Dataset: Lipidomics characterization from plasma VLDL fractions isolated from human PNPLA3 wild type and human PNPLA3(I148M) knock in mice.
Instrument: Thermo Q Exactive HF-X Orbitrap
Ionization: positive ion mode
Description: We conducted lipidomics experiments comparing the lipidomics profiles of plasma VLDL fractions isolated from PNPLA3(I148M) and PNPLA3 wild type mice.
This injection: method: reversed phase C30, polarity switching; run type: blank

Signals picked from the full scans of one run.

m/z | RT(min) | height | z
295.2126 | 16.92 | 1.8e5 | -
744.6716 | 16.93 | 5.0e5 | -
801.4940 | 16.93 | 1.8e5 | -
337.2344 | 16.93 | 1.8e5 | -
740.5777 | 16.95 | 3.2e5 | -
562.4992 | 16.95 | 3.1e5 | -
703.5401 | 16.95 | 2.3e5 | -
597.5827 | 16.95 | 2.1e5 | -
338.2173 | 16.95 | 2.0e5 | -
432.2803 | 16.95 | 1.8e5 | -
241.0695 | 16.95 | 1.4e5 | -
550.5189 | 16.96 | 3.3e5 | -
205.0747 | 16.96 | 2.5e5 | -
265.1655 | 16.96 | 2.4e5 | -
231.1590 | 16.96 | 2.3e5 | -
859.7611 | 16.96 | 2.2e5 | -
791.6934 | 16.96 | 2.2e5 | -
665.4609 | 16.96 | 2.1e5 | -
265.2020 | 16.96 | 2.1e5 | -
235.1548 | 16.98 | 3.2e5 | -
344.2277 | 16.98 | 3.1e5 | -
589.5492 | 16.98 | 2.8e5 | -
211.1804 | 16.98 | 2.6e5 | -
212.1586 | 16.98 | 2.4e5 | -
327.1774 | 16.98 | 2.3e5 | -
202.1380 | 16.98 | 1.8e5 | -
739.7038 | 16.98 | 1.7e5 | -
354.3365 | 16.99 | 2.5e5 | -
388.2539 | 16.99 | 2.3e5 | -
240.1451 | 16.99 | 2.2e5 | -
766.7166 | 16.99 | 2.0e5 | -
248.1241 | 16.99 | 1.9e5 | -
406.2927 | 16.99 | 1.7e5 | -
293.1967 | 16.99 | 1.6e5 | -
268.1759 | 17.01 | 2.7e5 | -
639.5831 | 17.01 | 2.6e5 | -
745.7544 | 17.01 | 2.1e5 | -
309.2276 | 17.01 | 2.1e5 | -
541.4508 | 17.01 | 1.8e5 | -
647.4591 | 17.02 | 3.4e5 | -
535.5471 | 17.02 | 2.5e5 | -
578.5506 | 17.02 | 2.2e5 | -
226.1297 | 17.02 | 2.2e5 | -
210.1600 | 17.02 | 2.0e5 | -
408.3320 | 17.04 | 1.9e5 | -
271.2265 | 17.05 | 2.6e5 | -
381.1494 | 17.05 | 1.9e5 | -
569.5516 | 17.05 | 1.7e5 | -
271.1763 | 17.05 | 1.5e5 | -
454.2927 | 17.06 | 2.2e5 | -
289.1621 | 17.08 | 2.1e5 | -
833.2422 | 17.08 | 2.0e5 | -
329.1567 | 17.08 | 1.6e5 | -
706.5942 | 17.09 | 2.2e5 | -
288.9217 | 17.12 | 2.6e5 | -
785.6881 | 17.12 | 2.3e5 | -
339.0512 | 17.12 | 1.9e5 | -
204.1173 | 17.12 | 1.9e5 | -
727.6813 | 17.14 | 5.0e5 | -
754.6957 | 17.14 | 4.2e5 | -
782.7246 | 17.14 | 3.0e5 | -
301.1618 | 17.14 | 2.3e5 | -
798.7198 | 17.14 | 2.2e5 | -
333.1880 | 17.14 | 2.2e5 | -
665.4602 | 17.14 | 2.1e5 | -
409.2546 | 17.14 | 2.0e5 | -
231.1349 | 17.14 | 2.0e5 | -
341.1932 | 17.14 | 2.0e5 | -
716.5516 | 17.14 | 1.9e5 | -
282.1173 | 17.14 | 1.7e5 | -
386.3417 | 17.15 | 4.2e5 | -
728.6772 | 17.15 | 4.0e5 | -
753.6965 | 17.15 | 3.9e5 | -
504.4969 | 17.15 | 3.8e5 | -
843.7661 | 17.15 | 3.6e5 | 1
919.8802 | 17.15 | 2.9e5 | 1
1000.9015 | 17.15 | 2.6e5 | -
239.0801 | 17.15 | 2.5e5 | -
249.1706 | 17.15 | 2.4e5 | -
639.5832 | 17.15 | 2.3e5 | -
455.3772 | 17.15 | 2.3e5 | -
339.1774 | 17.15 | 2.1e5 | -
563.5763 | 17.15 | 1.9e5 | -
323.1453 | 17.15 | 1.8e5 | -
623.5542 | 17.15 | 1.8e5 | -
507.4716 | 17.17 | 3.0e5 | -
255.0852 | 17.17 | 2.9e5 | -
224.8162 | 17.17 | 2.5e5 | -
265.0905 | 17.17 | 2.3e5 | -
290.2336 | 17.17 | 2.2e5 | -
325.1982 | 17.17 | 2.1e5 | -
343.1537 | 17.17 | 1.9e5 | -
981.8595 | 17.17 | 1.6e5 | -
718.7261 | 17.18 | 2.2e5 | -
425.3658 | 17.18 | 2.0e5 | -
549.4840 | 17.20 | 5.6e5 | -
223.1180 | 17.20 | 2.7e5 | -
309.1303 | 17.20 | 1.8e5 | -
681.5943 | 17.20 | 1.7e5 | -
399.3080 | 17.21 | 4.3e5 | -
526.5015 | 17.21 | 3.6e5 | -
814.7145 | 17.22 | 3.1e5 | -
1028.9199 | 17.22 | 2.4e5 | -
724.5179 | 17.22 | 2.2e5 | -
268.1397 | 17.22 | 1.8e5 | -
632.5780 | 17.24 | 4.1e5 | -
388.2540 | 17.24 | 2.8e5 | -
667.6627 | 17.24 | 2.7e5 | -
707.4915 | 17.24 | 2.7e5 | -
280.1759 | 17.24 | 2.4e5 | -
432.2803 | 17.24 | 2.1e5 | -
677.6602 | 17.25 | 2.7e5 | -
965.9137 | 17.25 | 2.6e5 | -
859.7610 | 17.25 | 2.3e5 | -
306.0310 | 17.25 | 2.3e5 | -
390.2979 | 17.25 | 2.0e5 | -
257.1359 | 17.25 | 2.0e5 | -
603.6187 | 17.25 | 1.9e5 | -
270.2425 | 17.27 | 2.4e5 | -
651.5857 | 17.27 | 2.2e5 | -
732.7244 | 17.27 | 2.1e5 | -
230.1237 | 17.30 | 4.9e5 | -
226.0990 | 17.30 | 2.3e5 | -
729.7596 | 17.30 | 2.1e5 | -
369.2975 | 17.31 | 2.6e5 | -
759.7528 | 17.31 | 2.3e5 | -
790.5888 | 17.31 | 2.3e5 | -
652.6421 | 17.31 | 2.2e5 | -
241.1291 | 17.31 | 1.8e5 | -
241.0695 | 17.31 | 1.6e5 | -
540.5171 | 17.33 | 3.7e5 | -
475.4624 | 17.33 | 2.7e5 | -
740.5776 | 17.33 | 2.7e5 | -
237.1338 | 17.33 | 2.5e5 | -
341.1932 | 17.33 | 2.4e5 | -
356.2850 | 17.34 | 2.0e5 | -
1028.9209 | 17.34 | 2.0e5 | -
420.3316 | 17.34 | 1.8e5 | -
574.5755 | 17.34 | 1.5e5 | -
301.1618 | 17.36 | 2.4e5 | -
269.1606 | 17.36 | 2.2e5 | -
409.1982 | 17.36 | 2.0e5 | -
327.1774 | 17.36 | 1.8e5 | -
268.1019 | 17.36 | 1.8e5 | -
415.3028 | 17.37 | 3.0e5 | -
257.1606 | 17.37 | 2.2e5 | -
260.1351 | 17.37 | 2.1e5 | -
265.2021 | 17.37 | 2.0e5 | -
202.1380 | 17.37 | 2.0e5 | -
430.3638 | 17.37 | 1.9e5 | -
837.5907 | 17.37 | 1.9e5 | -
710.6159 | 17.38 | 2.1e5 | -
309.2276 | 17.38 | 2.1e5 | -
265.2385 | 17.38 | 2.1e5 | -
248.1240 | 17.38 | 2.0e5 | -
294.2275 | 17.38 | 2.0e5 | -
309.2033 | 17.38 | 1.8e5 | -
617.5804 | 17.40 | 3.4e5 | -
257.1358 | 17.40 | 1.9e5 | -
555.5358 | 17.40 | 1.8e5 | -
456.4196 | 17.41 | 3.4e5 | -
663.5807 | 17.41 | 2.1e5 | -
223.0698 | 17.41 | 2.0e5 | -
425.3659 | 17.41 | 1.8e5 | -
311.2557 | 17.46 | 2.1e5 | -
719.6502 | 17.46 | 1.9e5 | -
693.6180 | 17.46 | 1.9e5 | -
249.1704 | 17.46 | 1.8e5 | -
677.6915 | 17.47 | 3.0e5 | -
425.2870 | 17.47 | 2.6e5 | -
285.2980 | 17.47 | 2.5e5 | -
237.1334 | 17.47 | 2.3e5 | -
266.1963 | 17.47 | 2.1e5 | -
739.7037 | 17.47 | 2.0e5 | -
634.5778 | 17.47 | 1.9e5 | -
337.2342 | 17.47 | 1.6e5 | -
239.0799 | 17.49 | 2.6e5 | -
791.6896 | 17.49 | 2.4e5 | -
773.7857 | 17.49 | 1.9e5 | -
252.1445 | 17.49 | 1.9e5 | -
507.4717 | 17.50 | 2.2e5 | -
360.1801 | 17.50 | 2.2e5 | -
832.2405 | 17.50 | 1.9e5 | -
615.5810 | 17.51 | 5.1e5 | -
603.6186 | 17.51 | 2.2e5 | -
313.1166 | 17.51 | 1.9e5 | -
252.1807 | 17.51 | 1.9e5 | -
226.9514 | 17.53 | 3.4e5 | -
732.5472 | 17.54 | 2.5e5 | -
555.5362 | 17.54 | 1.9e5 | -
561.5174 | 17.54 | 1.8e5 | -
313.9960 | 17.56 | 2.3e5 | -
761.6711 | 17.57 | 4.6e5 | -
965.8636 | 17.57 | 2.2e5 | -
289.1620 | 17.57 | 2.1e5 | -
542.4264 | 17.57 | 2.0e5 | -
224.8157 | 17.59 | 2.5e5 | -
663.5811 | 17.59 | 2.4e5 | -
212.1586 | 17.59 | 2.3e5 | -
313.1618 | 17.59 | 2.0e5 | -
